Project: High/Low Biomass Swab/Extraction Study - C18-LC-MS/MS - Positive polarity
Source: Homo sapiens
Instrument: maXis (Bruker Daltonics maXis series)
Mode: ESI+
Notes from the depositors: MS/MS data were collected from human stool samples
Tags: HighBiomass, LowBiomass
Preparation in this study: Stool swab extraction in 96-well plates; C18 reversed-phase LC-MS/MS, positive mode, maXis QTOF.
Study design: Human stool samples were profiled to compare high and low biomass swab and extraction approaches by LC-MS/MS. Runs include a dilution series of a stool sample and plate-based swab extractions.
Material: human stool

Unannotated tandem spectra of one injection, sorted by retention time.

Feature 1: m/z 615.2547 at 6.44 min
#ProductMz|Height
95.082|0.049
133.088|0.052
233.078|0.049
319.225|0.043
326.017|0.050
335.129|0.053
336.215|0.043
337.103|1.000
338.108|0.189
339.113|0.080
351.190|0.049
353.739|0.058
365.130|0.064
366.145|0.048
368.358|0.048
386.171|0.045
387.067|0.045
390.104|0.045
432.343|0.093
443.250|0.057
445.282|0.047
451.205|0.045
451.733|0.054
453.272|0.050
484.690|0.044
489.196|0.043
529.248|0.055
544.723|0.046
546.349|0.048
557.338|0.044
574.178|0.059
577.140|0.050
592.540|0.078
612.469|0.049
612.864|0.044
613.288|0.127

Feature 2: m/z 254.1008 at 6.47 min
#ProductMz|Height
87.045|0.340
105.037|0.227
111.115|0.149
123.119|0.232
133.088|0.206
135.057|0.175
135.114|0.309
137.093|0.366
156.874|0.155
160.988|0.242
163.076|0.299
163.097|0.356
166.207|0.057
167.100|0.160
172.071|0.314
172.097|1.000
172.985|0.196
173.080|0.242
173.101|0.480
185.066|0.361
195.095|0.160
199.145|0.201
203.799|0.113
209.089|0.124
211.057|0.129
213.994|0.180
214.063|0.129
215.202|0.191
219.119|0.284
236.197|0.036

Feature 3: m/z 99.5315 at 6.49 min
#ProductMz|Height
79.016|0.679
81.073|1.000
88.022|0.629
97.031|0.741
98.026|0.210

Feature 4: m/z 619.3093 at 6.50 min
#ProductMz|Height
89.058|0.139
133.084|0.137
173.132|0.098
193.118|0.096
195.056|0.125
247.213|0.093
261.113|0.089
262.115|0.098
275.085|0.106
305.132|0.127
307.155|0.141
316.061|0.131
337.110|0.112
338.109|0.149
342.949|0.108
363.324|0.096
365.126|0.108
379.151|0.091
384.193|0.112
385.188|0.098
397.169|0.110
415.248|0.108
433.365|0.093
434.127|0.116
491.415|0.120
499.372|0.162
519.297|0.116
528.298|0.089
539.413|0.321
541.402|0.124
541.444|0.095
585.876|0.110
590.215|0.114
591.206|0.114
617.422|0.521
619.311|1.000

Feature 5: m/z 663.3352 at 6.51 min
#ProductMz|Height
121.063|0.053
125.128|0.054
133.084|0.093
177.109|0.102
195.062|0.050
195.126|0.053
225.108|0.050
241.016|0.054
283.170|0.054
297.249|0.067
301.280|0.054
309.052|0.055
312.216|0.062
319.222|0.051
335.141|0.052
338.224|0.057
353.206|0.056
365.138|0.066
368.730|0.060
390.136|0.049
399.316|0.054
417.451|0.054
437.244|0.055
475.222|0.048
543.390|0.158
544.388|0.065
548.257|0.055
551.068|0.054
562.392|0.074
583.448|0.067
596.274|0.047
619.122|0.046
631.002|0.066
661.449|0.247
661.558|0.051
663.339|1.000

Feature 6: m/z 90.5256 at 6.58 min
#ProductMz|Height
79.014|0.812
87.964|0.562
88.021|1.000
88.063|0.509

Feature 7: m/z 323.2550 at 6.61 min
#ProductMz|Height
111.115|0.254
115.073|0.565
115.088|0.418
129.100|0.467
140.110|0.238
147.122|0.361
167.178|0.475
227.177|0.574
238.120|0.320
247.251|0.377
255.144|0.443
268.982|0.098
271.152|0.590
277.077|0.418
283.267|0.353
284.266|0.451
287.195|0.361
289.115|0.172
292.686|0.312
302.042|0.369
303.907|0.213
310.175|0.402
314.102|0.443
320.893|0.188
321.003|0.180
321.239|0.336
323.257|1.000

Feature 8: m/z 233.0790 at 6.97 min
#ProductMz|Height
87.043|0.129
87.110|0.029
115.966|0.161
169.140|0.040
172.097|0.150
173.103|0.123
173.132|0.106
194.072|0.117
202.120|0.029
210.028|0.027
210.132|0.131
218.100|0.069
223.158|0.136
229.081|0.065
233.079|1.000

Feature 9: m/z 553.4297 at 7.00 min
#ProductMz|Height
89.058|0.480
91.075|0.281
117.084|0.203
133.089|0.402
174.133|0.207
175.121|0.203
177.119|0.320
178.118|0.262
183.209|0.344
211.792|0.223
237.165|0.324
243.110|0.207
246.183|0.242
260.010|0.215
265.164|0.211
267.176|0.207
289.214|0.211
310.189|0.238
312.266|0.211
315.293|0.293
327.207|0.512
329.149|0.223
333.262|0.207
337.101|0.328
340.223|0.250
371.093|0.242
371.228|0.469
379.202|0.207
379.326|0.215
385.213|0.223
441.274|1.000
442.286|0.258
467.749|0.215
497.332|0.352
508.252|0.242
517.288|0.219

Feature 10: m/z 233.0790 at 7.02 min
#ProductMz|Height
97.099|0.088
130.090|0.251
172.098|0.387
173.096|0.106
178.096|0.143
182.133|0.053
189.116|0.113
191.114|0.168
204.933|0.065
209.081|0.150
215.124|0.081
216.035|0.065
219.105|0.023
233.079|1.000

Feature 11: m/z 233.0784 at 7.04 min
#ProductMz|Height
87.040|0.127
122.934|0.072
123.113|0.106
130.080|0.114
139.037|0.149
155.822|0.090
157.041|0.119
172.097|0.151
172.980|0.111
175.097|0.138
178.991|0.162
188.037|0.090
196.974|0.098
198.224|0.040
200.098|0.143
211.023|0.117
218.094|0.133
233.079|1.000

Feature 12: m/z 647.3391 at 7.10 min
#ProductMz|Height
177.107|0.103
180.073|0.090
190.096|0.084
239.146|0.108
243.991|0.085
245.195|0.094
267.156|0.084
281.006|0.079
285.271|0.077
307.149|0.079
317.215|0.094
335.101|0.159
337.106|0.867
337.153|0.085
338.111|0.166
338.176|0.071
357.207|0.072
363.112|0.089
365.108|0.080
365.142|0.228
365.172|0.082
379.733|0.099
383.278|0.085
407.249|0.084
421.237|0.100
435.346|0.097
513.249|0.074
527.388|0.135
532.304|0.077
532.345|0.090
559.293|0.076
563.042|0.076
601.406|0.099
644.356|0.107
645.389|0.166
647.342|1.000

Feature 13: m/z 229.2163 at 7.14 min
#ProductMz|Height
83.086|0.224
103.072|0.197
109.101|0.197
131.912|0.099
132.084|0.159
134.063|0.186
135.041|0.197
139.116|0.205
145.959|0.224
149.142|0.189
163.947|0.212
187.169|0.117
190.151|0.189
201.185|0.212
205.104|0.227
211.176|0.125
229.219|1.000

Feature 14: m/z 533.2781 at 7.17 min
#ProductMz|Height
89.066|0.062
135.015|0.084
184.064|0.067
223.940|0.065
254.099|0.071
261.110|0.110
263.097|0.080
266.010|0.067
311.251|0.068
337.100|0.169
360.197|0.065
364.682|0.058
391.201|0.061
400.015|0.063
404.121|0.069
405.285|0.062
406.142|0.073
415.260|0.061
433.157|0.220
434.160|0.115
443.188|0.076
447.168|0.135
449.176|0.086
452.397|0.065
457.347|0.116
465.228|0.063
478.210|0.078
498.306|0.061
504.508|0.061
509.252|0.060
530.274|0.066
530.375|0.078
531.321|0.122
531.387|1.000
531.502|0.063
533.278|0.951

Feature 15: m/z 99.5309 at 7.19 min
#ProductMz|Height
74.940|0.667
87.508|1.000
95.536|0.088
97.027|0.667

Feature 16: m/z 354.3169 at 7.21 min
#ProductMz|Height
99.059|0.174
111.115|0.188
113.075|0.168
118.089|0.191
122.098|0.208
131.094|0.168
149.137|0.279
156.142|0.208
156.195|0.215
193.203|0.235
197.089|0.161
212.084|0.205
219.184|0.178
226.219|0.168
227.222|0.171
233.188|0.161
261.046|0.201
267.150|0.232
267.176|0.158
268.243|0.211
271.047|0.185
274.212|0.178
279.119|0.181
280.293|0.168
283.253|0.174
284.784|0.168
312.757|0.242
313.292|0.191
314.306|0.178
315.290|0.174
326.908|0.242
331.297|0.557
332.299|0.171
338.338|1.000
344.110|0.171
354.316|0.191

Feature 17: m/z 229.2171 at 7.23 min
#ProductMz|Height
85.100|1.000
89.056|0.593
97.993|0.451
116.882|0.416
117.097|0.398
129.123|0.637
146.077|0.398
149.057|0.805
150.062|0.566
167.101|0.540
185.080|0.301
186.120|0.540
189.129|0.407
204.123|0.425
205.135|0.363
210.057|0.513
211.098|0.265
213.081|0.495

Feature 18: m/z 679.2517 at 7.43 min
#ProductMz|Height
158.094|0.063
160.022|0.065
184.108|0.074
229.117|0.088
246.145|0.065
284.255|0.071
321.313|0.066
322.137|0.071
337.106|0.554
338.110|0.229
339.182|0.070
341.302|0.074
353.269|0.063
365.137|1.000
366.139|0.360
367.131|0.073
367.151|0.078
399.240|0.065
411.210|0.063
417.248|0.065
425.229|0.062
437.223|0.063
439.312|0.081
455.192|0.066
495.266|0.076
504.387|0.082
561.251|0.069
603.436|0.066
647.433|0.076
652.471|0.070
659.299|0.062
663.423|0.093
676.326|0.089
676.388|0.077
676.433|0.063
677.481|0.448

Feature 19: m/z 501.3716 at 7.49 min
#ProductMz|Height
177.054|0.077
178.999|0.052
179.105|0.049
186.117|0.056
187.114|0.054
217.099|0.066
233.086|0.054
254.090|0.050
254.116|0.044
261.110|0.130
262.114|0.064
269.129|0.058
281.162|0.067
283.156|0.048
291.113|0.077
315.177|0.050
329.122|0.055
333.199|0.070
339.225|0.070
369.145|0.044
379.221|0.050
383.149|0.060
386.198|0.079
397.779|0.060
437.255|0.076
459.384|0.074
461.248|0.067
478.194|0.055
480.331|0.047
481.384|0.056
484.296|0.059
498.292|0.046
498.327|0.053
499.286|0.056
499.355|0.078
501.368|1.000

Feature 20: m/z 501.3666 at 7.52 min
#ProductMz|Height
85.103|0.035
101.060|0.076
103.047|0.047
132.990|0.048
164.974|0.067
189.064|0.027
189.099|0.054
208.096|0.047
233.808|0.036
254.098|0.047
261.109|0.120
267.120|0.073
287.094|0.029
287.202|0.026
309.237|0.056
311.247|0.049
319.104|0.043
321.071|0.032
337.111|0.058
358.245|0.044
361.280|0.028
372.173|0.051
384.290|0.032
385.195|0.036
396.337|0.058
403.354|0.049
433.004|0.058
445.350|0.048
457.405|0.036
481.382|0.051
498.052|0.032
498.345|0.039
499.249|0.047
499.279|0.042
499.847|0.037
501.373|1.000

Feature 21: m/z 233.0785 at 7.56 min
#ProductMz|Height
87.047|0.093
88.050|0.114
88.078|0.068
105.027|0.082
117.970|0.095
131.012|0.055
156.914|0.151
172.095|0.147
173.067|0.095
173.111|0.057
175.037|0.077
175.084|0.090
175.104|0.080
176.106|0.050
193.084|0.082
215.019|0.057
215.153|0.068
233.078|1.000

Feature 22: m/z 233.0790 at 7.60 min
#ProductMz|Height
87.046|0.188
109.075|0.094
111.090|0.096
150.101|0.060
158.993|0.105
172.097|0.208
173.109|0.090
177.131|0.111
188.127|0.111
191.144|0.169
216.137|0.071
217.161|0.036
233.079|1.000

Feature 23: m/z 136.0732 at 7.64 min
#ProductMz|Height
89.064|0.324
93.067|0.318
106.990|0.033
117.964|0.305
121.052|0.338
136.075|1.000

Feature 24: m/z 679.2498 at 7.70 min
#ProductMz|Height
81.058|0.057
96.011|0.052
113.083|0.049
155.014|0.051
208.119|0.052
215.086|0.046
215.127|0.046
245.108|0.045
248.133|0.051
249.136|0.057
261.117|0.071
267.265|0.058
292.275|0.053
296.153|0.072
326.208|0.082
327.074|0.056
335.185|0.046
337.106|0.712
338.111|0.168
339.102|0.045
347.193|0.056
364.857|0.047
365.135|1.000
365.366|0.059
366.142|0.250
380.365|0.049
381.288|0.055
383.263|0.067
437.222|0.063
459.274|0.046
525.177|0.053
557.442|0.049
580.231|0.046
595.526|0.055
675.449|0.063
676.463|0.098

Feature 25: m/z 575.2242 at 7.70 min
#ProductMz|Height
128.113|0.102
163.039|0.126
165.161|0.116
167.049|0.107
183.210|0.128
201.050|0.123
255.071|0.080
259.126|0.109
261.109|0.499
263.859|0.145
294.284|0.126
333.175|0.094
337.105|1.000
338.100|0.196
341.262|0.085
348.138|0.116
351.809|0.109
365.133|0.583
366.129|0.143
377.203|0.107
383.275|0.116
403.351|0.082
408.309|0.126
418.964|0.080
425.143|0.085
427.228|0.092
462.873|0.128
477.292|0.077
499.354|0.099
504.316|0.114
505.330|0.082
515.377|0.102
548.308|0.082
573.198|0.123
573.404|0.133
573.442|0.092

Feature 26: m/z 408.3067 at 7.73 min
#ProductMz|Height
81.019|0.469
94.025|0.314
95.084|0.236
117.022|0.203
125.131|0.173
126.965|0.262
135.119|0.199
136.087|0.192
143.113|0.184
150.088|0.188
159.115|0.196
164.110|0.277
165.125|0.221
178.011|0.181
178.072|0.184
178.120|0.325
192.134|0.184
201.019|0.218
219.214|0.181
220.195|0.210
221.177|0.564
222.195|0.328
225.057|0.229
250.181|1.000
266.177|0.428
267.161|0.340
283.253|0.221
323.287|0.221
349.159|0.196
362.331|0.203
366.168|0.207
370.246|0.188
371.215|0.192
375.402|0.218
406.291|0.266
408.302|0.328

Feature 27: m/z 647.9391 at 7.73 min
#ProductMz|Height
95.047|0.100
127.075|0.104
133.083|0.193
173.014|0.104
179.002|0.106
183.216|0.102
224.077|0.109
254.141|0.136
271.126|0.096
283.123|0.158
294.072|0.100
301.210|0.115
305.146|0.108
311.251|0.145
327.174|0.121
329.177|0.115
337.105|1.000
347.189|0.102
365.130|0.123
399.341|0.128
418.390|0.115
421.347|0.104
519.275|0.111
527.325|0.119
612.416|0.106
639.446|0.125
644.414|0.108
644.593|0.096
644.936|0.126
645.345|0.145
645.428|0.196
645.512|0.104
645.950|0.128
647.940|0.147

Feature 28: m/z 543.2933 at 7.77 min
#ProductMz|Height
97.103|0.091
123.042|0.081
155.101|0.089
160.035|0.063
183.052|0.067
203.059|0.085
207.102|0.072
226.946|0.067
244.999|0.085
261.111|0.065
265.139|0.069
268.122|0.071
286.206|0.079
289.109|0.065
303.305|0.079
307.209|0.069
315.270|0.083
320.142|0.063
331.269|0.068
337.102|0.097
338.101|0.071
338.754|0.077
376.293|0.092
395.483|0.073
428.252|0.067
440.342|0.077
445.334|0.067
463.403|0.119
464.401|0.089
465.276|0.072
465.396|0.079
485.365|0.064
500.270|0.075
508.329|0.067
541.148|0.089
543.292|1.000

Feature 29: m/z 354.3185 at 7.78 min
#ProductMz|Height
78.012|0.213
95.014|0.266
97.046|0.256
99.060|0.261
101.045|0.304
111.090|0.309
117.074|0.188
126.138|0.324
128.147|0.280
131.091|0.261
153.109|0.203
185.159|0.251
231.213|0.198
241.155|0.198
267.878|0.208
285.295|0.319
303.295|0.193
310.354|0.271
311.342|0.285
312.185|0.242
313.301|0.459
313.789|0.203
316.736|0.246
318.033|0.280
319.303|0.213
321.257|0.242
322.127|0.232
325.296|0.208
331.218|0.227
331.301|0.478
332.306|0.314
335.086|0.203
352.175|0.198
352.251|0.309
352.335|0.213
354.317|1.000

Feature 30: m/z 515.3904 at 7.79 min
#ProductMz|Height
81.073|0.082
85.099|0.063
86.105|0.061
103.076|0.089
109.100|0.084
115.075|0.084
159.125|0.067
172.090|0.077
186.112|0.061
205.195|0.073
221.228|0.062
235.117|0.105
239.239|0.152
240.240|0.106
257.248|0.317
257.298|0.073
258.253|0.074
268.157|0.084
278.110|0.061
283.159|0.086
314.070|0.074
337.105|0.066
337.230|0.067
359.277|0.073
370.396|0.071
436.470|0.102
455.349|0.066
456.258|0.062
476.319|0.065
477.091|0.066
477.350|0.070
479.283|0.061
494.076|0.077
495.222|0.073
513.359|0.129
515.391|1.000

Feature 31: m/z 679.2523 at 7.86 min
#ProductMz|Height
124.081|0.066
144.068|0.068
154.129|0.051
207.122|0.049
220.089|0.058
224.080|0.064
225.075|0.056
232.121|0.054
234.015|0.073
243.120|0.051
282.274|0.061
295.135|0.065
314.247|0.062
327.221|0.050
337.105|0.361
337.217|0.064
338.114|0.176
358.219|0.057
365.136|1.000
365.183|0.127
366.142|0.132
367.141|0.098
377.304|0.050
407.330|0.073
453.367|0.057
551.334|0.073
554.761|0.059
607.384|0.062
675.369|0.124
676.380|0.136
676.438|0.074
676.598|0.057
677.201|0.057
677.304|0.050
677.374|0.150
677.513|0.098

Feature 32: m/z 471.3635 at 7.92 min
#ProductMz|Height
93.032|0.229
141.164|0.276
160.117|0.224
169.121|0.250
173.098|0.260
174.122|0.276
177.001|0.276
191.048|0.203
213.168|0.167
228.091|0.349
229.140|0.229
230.129|0.245
231.213|0.318
233.076|0.328
240.038|0.229
261.109|0.208
343.022|0.286
353.324|0.229
385.301|0.286
399.319|0.224
406.346|0.234
408.328|0.208
409.353|0.214
413.228|0.229
425.348|0.240
426.386|0.172
437.289|0.167
452.223|0.182
453.336|0.229
463.330|0.266
468.346|0.271
469.214|0.224
469.263|0.167
469.318|0.193
469.372|0.365
471.365|1.000

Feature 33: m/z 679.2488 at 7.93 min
#ProductMz|Height
152.045|0.039
164.918|0.041
194.077|0.047
216.929|0.041
222.997|0.051
266.175|0.058
286.128|0.064
291.198|0.041
309.132|0.040
319.263|0.039
337.105|0.411
338.111|0.082
349.125|0.052
360.321|0.046
364.219|0.054
365.134|1.000
365.215|0.064
366.142|0.154
387.939|0.045
445.224|0.041
459.865|0.041
500.335|0.049
537.181|0.049
537.347|0.041
556.426|0.090
565.067|0.047
592.191|0.040
607.388|0.041
631.090|0.070
649.401|0.040
675.369|0.079
675.483|0.074
676.372|0.325
677.368|0.057
677.504|0.072
677.607|0.041

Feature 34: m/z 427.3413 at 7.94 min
#ProductMz|Height
103.039|0.195
117.149|0.171
153.094|0.175
162.093|0.167
168.125|0.167
189.001|0.163
199.078|0.151
223.883|0.223
227.069|0.215
235.095|0.255
236.240|0.183
254.106|0.291
257.225|0.143
267.156|0.223
283.153|0.215
297.032|0.219
311.317|0.135
314.250|0.235
317.210|0.195
324.322|0.163
327.224|0.155
333.316|0.211
341.202|0.179
344.198|0.135
352.092|0.199
364.200|0.135
368.294|0.171
378.285|0.235
386.242|0.143
386.277|0.183
388.311|0.159
408.352|0.159
408.392|0.151
410.311|0.171
425.286|0.167
427.342|1.000

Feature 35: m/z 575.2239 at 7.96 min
#ProductMz|Height
124.052|0.168
170.030|0.215
183.054|0.138
192.141|0.202
205.135|0.148
208.101|0.232
212.087|0.212
224.077|0.202
237.106|0.151
239.244|0.300
247.000|0.155
249.238|0.199
261.109|0.677
263.142|0.138
265.025|0.141
267.065|0.158
293.135|0.148
321.203|0.162
330.263|0.172
337.102|1.000
337.145|0.175
338.108|0.195
344.206|0.168
344.789|0.165
363.180|0.141
365.135|0.327
366.140|0.337
515.295|0.138
516.338|0.195
517.274|0.209
540.407|0.175
555.495|0.141
572.526|0.158
573.394|0.232
573.405|0.155
573.434|0.172

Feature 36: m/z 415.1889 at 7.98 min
#ProductMz|Height
84.971|0.172
93.069|0.166
98.075|0.150
107.971|0.206
116.051|0.316
116.071|0.439
117.058|0.178
123.119|0.147
124.092|0.215
141.098|0.175
153.001|0.156
171.061|0.153
172.117|0.675
173.116|0.190
182.995|0.242
204.091|0.163
216.128|0.129
226.171|0.178
244.084|0.169
262.259|0.203
272.115|0.153
301.138|0.126
332.199|0.141
333.944|0.166
348.962|0.132
357.201|0.123
367.779|0.160
373.325|0.132
381.307|0.144
388.049|0.169
393.209|0.132
394.787|0.129
395.372|0.190
396.421|0.153
413.322|0.160
415.189|1.000

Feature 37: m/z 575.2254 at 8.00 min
#ProductMz|Height
154.940|0.205
155.054|0.166
169.080|0.159
175.141|0.148
199.126|0.138
204.071|0.152
233.075|0.156
234.051|0.184
255.083|0.145
258.141|0.180
261.113|0.682
261.146|0.134
262.109|0.170
296.159|0.230
337.105|1.000
338.106|0.431
340.112|0.138
340.259|0.148
350.199|0.138
365.133|0.646
365.810|0.187
366.140|0.180
401.161|0.184
403.174|0.180
434.375|0.170
435.316|0.141
457.328|0.194
477.221|0.177
495.146|0.216
530.008|0.163
536.172|0.134
556.489|0.148
570.857|0.212
573.383|0.180
573.468|0.163
573.692|0.216

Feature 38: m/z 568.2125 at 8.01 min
#ProductMz|Height
120.059|0.171
153.094|0.148
165.091|0.174
172.095|0.154
197.077|0.190
207.213|0.144
225.113|0.154
243.060|0.207
252.131|0.269
254.108|0.331
254.905|0.154
255.103|0.157
257.965|0.223
268.107|0.174
283.276|0.157
285.110|0.174
286.017|0.154
299.005|0.197
301.224|0.167
309.233|0.220
311.184|0.197
311.292|0.138
325.156|0.167
325.199|0.148
337.104|1.000
337.277|0.138
338.101|0.403
365.139|0.207
385.293|0.141
439.249|0.184
463.295|0.174
485.180|0.200
485.373|0.157
523.287|0.164
547.362|0.157
568.219|0.180

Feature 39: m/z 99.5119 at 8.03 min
#ProductMz|Height
76.174|1.000

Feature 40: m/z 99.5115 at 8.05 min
#ProductMz|Height
97.013|1.000
